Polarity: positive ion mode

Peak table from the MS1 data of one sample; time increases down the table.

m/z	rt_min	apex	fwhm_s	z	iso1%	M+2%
497.466	17.78	2.1e1	4	-	-	-
583.476	17.78	1.8e1	3	-	-	-
575.517	17.79	5.6e1	3	-	-	-
546.484	17.79	5.1e1	7	-	-	-
105.951	17.79	4.8e1	4	-	-	-
559.479	17.79	4.2e1	7	-	-	-
639.627	17.79	4.1e1	5	-	-	-
720.722	17.79	3.6e1	4	-	-	-
766.710	17.79	2.5e1	5	-	-	-
698.636	17.80	4.9e1	5	-	-	-
121.958	17.82	7.2e1	2	-	-	-
117.960	17.82	5.4e1	2	-	-	-
109.962	17.82	4.9e1	4	-	-	-
138.974	17.83	7.1e1	3	-	-	-
262.862	17.83	6.7e1	6	-	-	-
422.789	17.83	4.8e1	4	-	-	-
124.955	17.83	3.7e1	5	-	-	-
178.988	17.83	3.6e1	5	-	-	-
108.960	17.83	2.7e1	5	-	-	-
201.972	17.83	8.1e1	2	-	-	-
126.964	17.83	6.8e1	2	-	-	-
420.782	17.83	6.1e1	5	-	-	-
246.860	17.83	5.4e1	3	-	-	-
370.826	17.83	4.4e1	6	-	-	-
508.704	17.83	2.7e1	4	-	-	-
320.873	17.83	2.3e1	3	-	-	-
259.876	17.84	6.2e1	5	-	-	-
358.800	17.84	6.0e1	5	-	-	-
163.986	17.84	2.7e1	5	-	-	-
127.966	17.84	2.5e1	6	-	-	-
446.707	17.84	2.3e1	5	-	-	-
169.974	17.85	7.0e1	12	-	-	-
112.957	17.85	5.9e1	3	-	-	-
253.897	17.86	4.6e1	4	-	-	-
239.882	17.87	5.9e1	4	-	-	-
287.875	17.87	4.2e1	4	-	-	-
429.749	17.87	1.8e1	5	-	-	-
346.781	17.87	1.3e1	3	-	-	-
126.959	17.88	3.3e1	4	-	-	-
458.728	17.88	3.0e1	3	-	-	-
449.778	17.88	3.0e1	3	-	-	-
283.906	17.88	2.9e1	3	-	-	-
174.952	17.89	6.0e1	3	-	-	-
133.927	17.89	5.8e1	2	-	-	-
294.856	17.89	3.5e1	5	-	-	-
175.948	17.90	2.9e1	4	-	-	-
359.811	17.90	2.0e1	4	-	-	-
156.963	17.91	6.0e1	8	-	-	-
125.968	17.91	3.4e1	3	-	-	-
459.714	17.91	1.5e1	5	-	-	-
246.860	17.92	6.6e1	4	-	-	-
145.930	17.92	5.5e1	3	-	-	-
300.890	17.92	4.1e1	3	-	-	-
223.979	17.92	3.3e1	3	-	-	-
138.986	17.92	3.1e1	4	-	-	-
256.890	17.92	3.1e1	3	-	-	-
142.960	17.93	7.2e1	17	-	-	-
159.959	17.93	6.9e1	7	-	-	-
112.955	17.93	6.7e1	15	-	-	-
171.989	17.93	6.0e1	14	-	-	-
304.876	17.93	4.6e1	3	-	-	-
453.773	17.93	4.5e1	5	-	-	-
259.878	17.93	4.5e1	4	-	-	-
110.517	17.93	3.6e1	13	-	-	-
163.990	17.93	2.3e1	4	-	-	-
262.849	17.93	2.3e1	4	-	-	-
147.964	17.94	6.8e1	14	-	-	-
139.961	17.94	4.7e1	5	-	-	-
109.017	17.94	2.0e1	12	-	-	-
151.945	17.94	1.7e1	4	-	-	-
122.966	17.94	1.5e1	9	-	-	-
173.945	17.94	1.7e1	3	-	-	-
236.944	17.95	4.5e1	5	-	-	-
183.979	17.95	2.1e1	13	-	-	-
455.758	17.96	3.4e1	8	-	-	-
223.907	17.96	3.0e1	4	-	-	-
426.835	17.96	1.9e1	4	-	-	-
340.832	17.96	1.9e1	3	-	-	-
351.856	17.96	1.8e1	5	-	-	-
385.818	17.97	7.7e1	7	-	-	-
309.834	17.97	4.1e1	7	-	-	-
350.856	17.97	3.6e1	7	-	-	-
114.964	17.98	7.3e1	28	-	-	-
338.834	17.98	6.7e1	13	-	-	-
143.959	17.98	3.2e1	3	-	-	-
486.770	17.98	1.9e1	6	-	-	-
136.457	17.98	1.6e1	9	-	-	-
191.926	17.98	1.5e1	4	-	-	-
249.379	17.99	2.8e1	5	-	-	-
490.718	17.99	2.3e1	9	-	-	-
145.979	17.99	1.6e1	5	-	-	-
210.917	18.00	6.7e1	5	-	-	-
386.817	18.00	4.6e1	8	-	-	-
125.467	18.00	2.3e1	6	-	-	-
152.994	18.00	1.6e1	4	-	-	-
305.856	18.00	5.1e1	6	-	-	-
185.954	18.00	5.0e1	9	-	-	-
133.968	18.00	2.8e1	6	-	-	-
146.974	18.00	2.4e1	11	-	-	-
502.732	18.00	1.9e1	4	-	-	-
